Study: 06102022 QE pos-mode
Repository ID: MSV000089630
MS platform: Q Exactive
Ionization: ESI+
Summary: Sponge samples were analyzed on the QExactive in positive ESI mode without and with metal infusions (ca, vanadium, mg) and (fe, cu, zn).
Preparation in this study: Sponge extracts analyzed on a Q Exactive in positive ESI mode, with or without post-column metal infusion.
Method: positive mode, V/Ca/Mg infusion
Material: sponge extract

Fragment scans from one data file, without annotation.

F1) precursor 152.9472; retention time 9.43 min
[130.0170, 999]
[102.0220, 476]
[107.0010, 229]
[112.0064, 172]
[84.0115, 119]
[88.9903, 107]
[148.0274, 75]
[120.0326, 72]

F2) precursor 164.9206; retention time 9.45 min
[141.9707, 999]
[164.9207, 129]
[82.9334, 105]
[142.0352, 67]
[118.9546, 55]

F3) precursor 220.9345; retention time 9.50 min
[90.9767, 999]
[197.9921, 189]
[179.9814, 137]
[118.0351, 114]
[174.9383, 82]
[216.0027, 57]
[100.0244, 56]
[192.9491, 54]

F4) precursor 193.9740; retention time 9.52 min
[130.0170, 999]
[170.9730, 388]
[141.9707, 199]
[142.9785, 169]
[112.0064, 144]
[102.0220, 129]
[148.0275, 91]
[82.9334, 69]
[135.0445, 69]
[153.0325, 68]
[129.0207, 59]
[152.9625, 45]
[107.0010, 45]
[152.9472, 45]
[118.9546, 43]

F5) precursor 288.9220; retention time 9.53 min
[90.9767, 999]
[220.9346, 438]
[242.9065, 125]
[224.8962, 82]

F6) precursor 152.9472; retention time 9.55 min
[130.0170, 999]
[102.0220, 496]
[107.0010, 215]
[112.0064, 165]
[84.0115, 115]
[88.9903, 108]
[148.0274, 74]
[120.0327, 74]

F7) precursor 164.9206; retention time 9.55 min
[141.9706, 999]
[164.9206, 139]
[82.9334, 105]
[142.0351, 68]
[118.9546, 59]
[119.0191, 40]

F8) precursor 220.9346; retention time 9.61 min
[90.9767, 999]
[197.9921, 185]
[179.9814, 126]
[118.0350, 99]
[174.9378, 62]
[192.9486, 56]
[216.0024, 54]
[100.0245, 48]

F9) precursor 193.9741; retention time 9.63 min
[130.0170, 999]
[170.9729, 381]
[141.9707, 204]
[142.9785, 165]
[112.0064, 148]
[102.0220, 121]
[148.0274, 91]
[82.9334, 82]
[135.0444, 69]
[153.0329, 55]
[170.9577, 53]
[129.0205, 47]
[152.9625, 45]
[107.0010, 44]
[118.9546, 42]
[156.9575, 40]
[152.9472, 40]

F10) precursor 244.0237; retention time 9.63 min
[179.9814, 999]
[197.9921, 497]
[100.0244, 259]
[202.9975, 170]
[82.0139, 97]
[221.0078, 57]

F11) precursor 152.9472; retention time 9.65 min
[130.0170, 999]
[102.0220, 505]
[107.0010, 227]
[112.0064, 169]
[84.0115, 126]
[88.9903, 108]
[120.0327, 77]
[148.0274, 75]

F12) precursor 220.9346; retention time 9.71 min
[90.9767, 999]
[197.9921, 181]
[179.9814, 123]
[118.0350, 106]
[174.9381, 85]
[192.9485, 57]
[216.0024, 54]
[100.0243, 44]

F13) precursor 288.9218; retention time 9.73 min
[90.9767, 999]
[220.9347, 403]
[242.9067, 112]
[224.8967, 63]

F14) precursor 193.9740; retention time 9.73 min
[130.0171, 999]
[170.9730, 269]
[112.0065, 131]
[141.9707, 129]
[102.0221, 116]
[142.9785, 104]
[148.0275, 92]
[153.0327, 67]
[135.0444, 51]
[129.0207, 50]
[82.9334, 49]
[107.0009, 47]

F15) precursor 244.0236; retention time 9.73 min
[179.9814, 999]
[197.9921, 513]
[100.0244, 256]
[202.9975, 189]
[82.0139, 90]
[221.0079, 54]

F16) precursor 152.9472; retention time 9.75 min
[130.0170, 999]
[102.0221, 496]
[107.0010, 238]
[112.0064, 179]
[84.0115, 120]
[88.9903, 113]
[148.0274, 79]
[120.0327, 71]

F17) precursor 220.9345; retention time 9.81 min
[90.9767, 999]
[197.9921, 185]
[179.9814, 112]
[118.0351, 83]
[174.9376, 72]
[100.0243, 56]
[192.9485, 52]
[216.0021, 48]

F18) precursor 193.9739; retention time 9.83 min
[130.0170, 999]
[170.9728, 261]
[112.0064, 144]
[102.0220, 138]
[141.9707, 135]
[142.9784, 114]
[148.0274, 101]
[135.0444, 69]
[153.0325, 57]
[129.0204, 54]
[152.9471, 51]
[170.9578, 50]
[107.0009, 44]
[82.9334, 42]

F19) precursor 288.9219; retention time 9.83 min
[90.9767, 999]
[220.9347, 421]
[242.9060, 103]
[171.1381, 71]
[224.8966, 61]

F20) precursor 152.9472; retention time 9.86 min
[130.0170, 999]
[102.0220, 503]
[107.0009, 217]
[112.0064, 173]
[84.0114, 123]
[88.9903, 113]
[120.0327, 78]
[148.0274, 75]

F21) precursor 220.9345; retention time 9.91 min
[90.9767, 999]
[197.9920, 192]
[179.9813, 113]
[118.0351, 106]
[174.9382, 93]
[192.9487, 68]
[100.0244, 46]
[216.0026, 43]

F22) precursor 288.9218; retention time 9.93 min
[90.9767, 999]
[220.9346, 470]
[242.9066, 115]
[224.8965, 69]

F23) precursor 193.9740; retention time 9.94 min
[130.0171, 999]
[170.9732, 227]
[112.0064, 136]
[102.0221, 128]
[141.9706, 119]
[148.0275, 102]
[142.9784, 89]
[153.0329, 67]
[135.0445, 64]
[129.0208, 49]
[170.9579, 47]
[107.0010, 45]
[152.9473, 43]

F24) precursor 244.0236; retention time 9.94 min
[179.9814, 999]
[197.9921, 511]
[100.0244, 253]
[202.9975, 179]
[82.0139, 82]
[221.0078, 56]

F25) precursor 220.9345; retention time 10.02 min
[90.9767, 999]
[197.9921, 178]
[118.0351, 108]
[179.9814, 94]
[174.9379, 78]
[192.9488, 56]
[216.0028, 52]
[100.0244, 51]

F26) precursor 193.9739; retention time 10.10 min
[130.0171, 999]
[112.0064, 148]
[170.9731, 138]
[102.0220, 126]
[148.0273, 83]
[153.0328, 72]
[141.9707, 66]
[135.0443, 62]
[142.9785, 57]
[107.0010, 48]
[129.0208, 42]

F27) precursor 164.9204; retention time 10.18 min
[141.9707, 999]
[164.9206, 531]
[142.0352, 126]
[82.9334, 91]
[119.0192, 61]
[118.9547, 58]
[101.0252, 53]

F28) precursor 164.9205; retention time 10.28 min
[164.9207, 999]
[141.9707, 565]
[142.0353, 115]
[119.0191, 66]
[82.9334, 59]
[101.0253, 52]
[83.0605, 41]
[118.9546, 32]
[124.0872, 28]

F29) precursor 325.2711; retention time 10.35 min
[325.2714, 999]
[80.9480, 216]
[164.9206, 128]
[82.9450, 86]
[90.9767, 13]
[284.8712, 13]

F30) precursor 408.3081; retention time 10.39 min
[250.1777, 999]
[81.0187, 882]
[94.0264, 366]
[221.1750, 241]
[266.1727, 201]
[178.1204, 192]
[150.0891, 187]
[164.1047, 177]
[206.1517, 173]
[236.1620, 155]
[192.1361, 145]
[136.0737, 118]
[90.9767, 100]
[108.0420, 95]
[164.9205, 90]
[248.1621, 86]
[122.0578, 83]
[220.1673, 59]
[362.3033, 42]

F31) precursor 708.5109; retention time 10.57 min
[495.2661, 999]
[439.2030, 478]
[607.3917, 467]
[551.3292, 401]
[663.4529, 392]
[383.1410, 260]
[327.0772, 89]
[80.9480, 75]

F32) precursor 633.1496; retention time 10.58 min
[633.1508, 999]
[80.9480, 304]
[318.2732, 109]
[196.8647, 104]
[164.9203, 103]
[216.9231, 80]
[318.3051, 80]
[411.7413, 70]
[206.8941, 66]
[564.0236, 64]
[460.9354, 57]
[315.2677, 55]
[138.0202, 55]
[117.9635, 54]
[76.9923, 52]
[406.3271, 52]
[82.9449, 52]
[235.1817, 49]

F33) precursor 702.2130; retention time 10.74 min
[355.0699, 999]
[359.0285, 664]
[91.0574, 639]
[299.0617, 611]
[285.0097, 558]
[223.0638, 445]
[429.0887, 308]
[371.1013, 291]
[225.0430, 274]
[167.0556, 196]
[149.0450, 153]
[268.9785, 151]
[373.0805, 121]
[281.0513, 112]
[297.0829, 98]
[303.0198, 83]
[227.0224, 75]
[341.0179, 71]
[445.1196, 66]
[342.9975, 52]

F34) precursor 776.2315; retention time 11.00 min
[355.0699, 999]
[299.0617, 816]
[285.0096, 568]
[91.0574, 550]
[359.0284, 546]
[223.0639, 319]
[371.1014, 280]
[225.0433, 227]
[429.0877, 224]
[167.0554, 222]
[149.0450, 174]
[281.0507, 169]
[268.9779, 143]
[373.0798, 92]
[297.0832, 86]
[303.0203, 75]
[341.0188, 64]
[445.1195, 52]
[344.9762, 50]
[227.0219, 50]
[283.0303, 49]
[239.0947, 46]

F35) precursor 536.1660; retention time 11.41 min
[299.0617, 999]
[167.0555, 260]
[149.0450, 208]
[281.0511, 187]
[344.9764, 148]
[415.0366, 119]
[91.0574, 111]
[359.0285, 80]
[239.0949, 79]
[283.0303, 67]
[225.0429, 47]
[223.0637, 44]
[221.0844, 42]
[503.1074, 41]

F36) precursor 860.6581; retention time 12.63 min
[184.0738, 999]
[860.6630, 638]
[86.0965, 378]
[146.9821, 162]
[80.9481, 152]
[90.9765, 148]
[490.3629, 84]
[125.0002, 70]
[272.9443, 47]
[82.9451, 46]
[262.9163, 43]
[216.9224, 40]

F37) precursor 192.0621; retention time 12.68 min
[128.0195, 999]
[110.0088, 164]
[100.0244, 125]
[146.0300, 83]
[151.0353, 66]
[105.0034, 51]
[82.0139, 41]

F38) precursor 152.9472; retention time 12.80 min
[130.0170, 999]
[102.0220, 478]
[107.0010, 228]
[112.0063, 163]
[84.0114, 127]
[88.9903, 113]
[148.0274, 77]
[120.0327, 69]

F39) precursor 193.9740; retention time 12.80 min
[170.9731, 999]
[141.9706, 520]
[142.9784, 429]
[130.0170, 330]
[82.9333, 187]
[152.9625, 128]
[118.9546, 108]
[156.9575, 107]
[147.9574, 89]
[135.0443, 47]
[124.9678, 46]
[119.9625, 43]
[112.0063, 41]

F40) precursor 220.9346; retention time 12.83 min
[90.9767, 999]
[179.9814, 236]
[197.9921, 218]
[100.0244, 89]
[174.9380, 82]
[118.0351, 75]
[192.9484, 61]

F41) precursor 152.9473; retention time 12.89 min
[130.0170, 999]
[102.0221, 501]
[107.0010, 210]
[112.0064, 157]
[84.0115, 125]
[88.9903, 107]
[148.0274, 77]
[120.0327, 66]

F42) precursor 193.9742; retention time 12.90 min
[170.9731, 999]
[141.9707, 497]
[142.9785, 418]
[130.0170, 218]
[82.9334, 172]
[156.9575, 115]
[152.9625, 107]
[118.9546, 100]
[147.9574, 74]
[119.9626, 56]
[124.9677, 51]

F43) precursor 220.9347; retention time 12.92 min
[90.9767, 999]
[179.9813, 392]
[197.9922, 322]
[100.0244, 121]
[118.0352, 93]
[174.9379, 62]
[192.9490, 48]
[216.0024, 41]

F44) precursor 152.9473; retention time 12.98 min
[130.0170, 999]
[102.0220, 460]
[107.0010, 221]
[112.0064, 144]
[84.0115, 105]
[88.9903, 95]
[148.0274, 95]
[120.0327, 81]

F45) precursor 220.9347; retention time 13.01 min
[90.9767, 999]
[179.9813, 478]
[197.9920, 361]
[100.0244, 160]
[118.0349, 89]
[82.0139, 60]
[216.0018, 48]
[174.9379, 48]
[202.9973, 46]

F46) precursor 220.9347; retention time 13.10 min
[90.9767, 999]
[179.9814, 539]
[197.9921, 369]
[100.0244, 187]
[118.0350, 81]
[82.0140, 54]
[174.9382, 45]

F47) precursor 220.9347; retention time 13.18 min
[90.9767, 999]
[179.9813, 621]
[197.9921, 429]
[100.0244, 206]
[118.0351, 90]
[82.0140, 60]
[202.9972, 45]

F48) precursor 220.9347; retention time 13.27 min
[90.9767, 999]
[179.9814, 646]
[197.9921, 439]
[100.0244, 197]
[118.0350, 96]
[82.0139, 63]
[202.9977, 51]
[202.9072, 44]

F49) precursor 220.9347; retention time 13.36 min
[90.9767, 999]
[179.9813, 608]
[197.9921, 439]
[100.0244, 186]
[118.0350, 78]
[82.0139, 67]
[202.9973, 64]
[202.9071, 44]

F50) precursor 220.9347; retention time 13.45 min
[90.9767, 999]
[179.9813, 531]
[197.9921, 389]
[100.0244, 174]
[118.0350, 80]
[82.0139, 55]
[202.9978, 47]
[174.9383, 44]

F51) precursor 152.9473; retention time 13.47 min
[130.0170, 999]
[102.0220, 489]
[107.0010, 232]
[112.0064, 156]
[84.0115, 114]
[88.9903, 99]
[120.0327, 90]
[148.0274, 86]

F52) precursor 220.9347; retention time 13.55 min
[90.9767, 999]
[179.9813, 607]
[197.9921, 400]
[100.0244, 200]
[118.0352, 70]
[82.0139, 61]
[202.9971, 56]
[174.9382, 49]

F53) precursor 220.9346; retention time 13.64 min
[90.9767, 999]
[179.9813, 551]
[197.9921, 360]
[100.0244, 187]
[118.0350, 69]
[82.0139, 56]
[202.9976, 49]

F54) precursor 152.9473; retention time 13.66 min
[130.0171, 999]
[102.0220, 477]
[107.0010, 224]
[112.0064, 166]
[84.0115, 115]
[88.9903, 109]
[148.0275, 89]
[120.0327, 74]

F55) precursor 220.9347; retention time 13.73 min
[90.9767, 999]
[179.9814, 637]
[197.9921, 409]
[100.0244, 182]
[118.0351, 84]
[82.0140, 54]
[174.9378, 42]
[202.9972, 40]

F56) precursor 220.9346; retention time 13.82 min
[90.9767, 999]
[179.9813, 579]
[197.9921, 435]
[100.0244, 193]
[118.0350, 91]
[82.0139, 60]
[202.9972, 60]
[174.9380, 46]

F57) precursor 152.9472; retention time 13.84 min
[130.0170, 999]
[102.0220, 492]
[107.0010, 224]
[112.0064, 160]
[84.0115, 115]
[88.9903, 109]
[148.0274, 85]
[120.0327, 68]

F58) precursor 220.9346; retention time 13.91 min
[90.9767, 999]
[179.9813, 538]
[197.9920, 378]
[100.0244, 172]
[118.0350, 74]
[82.0139, 50]
[202.9977, 45]

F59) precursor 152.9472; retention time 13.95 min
[130.0170, 999]
[102.0220, 477]
[107.0010, 204]
[112.0064, 169]
[84.0114, 111]
[88.9903, 105]
[148.0274, 84]
[120.0326, 71]

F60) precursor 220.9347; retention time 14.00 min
[90.9767, 999]
[179.9813, 556]
[197.9921, 410]
[100.0244, 178]
[118.0350, 87]
[82.0139, 59]
[202.9974, 46]
[174.9379, 41]

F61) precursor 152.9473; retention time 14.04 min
[130.0170, 999]
[102.0220, 468]
[107.0010, 215]
[112.0064, 145]
[88.9903, 115]
[84.0115, 112]
[148.0272, 84]
[120.0327, 81]

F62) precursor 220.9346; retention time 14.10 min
[90.9767, 999]
[179.9813, 614]
[197.9921, 368]
[100.0244, 169]
[118.0350, 93]
[82.0140, 53]
[202.9972, 52]
[174.9383, 43]

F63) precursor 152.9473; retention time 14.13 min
[130.0171, 999]
[102.0220, 470]
[107.0010, 223]
[112.0064, 154]
[84.0115, 118]
[88.9904, 106]
[148.0274, 80]
[120.0326, 64]
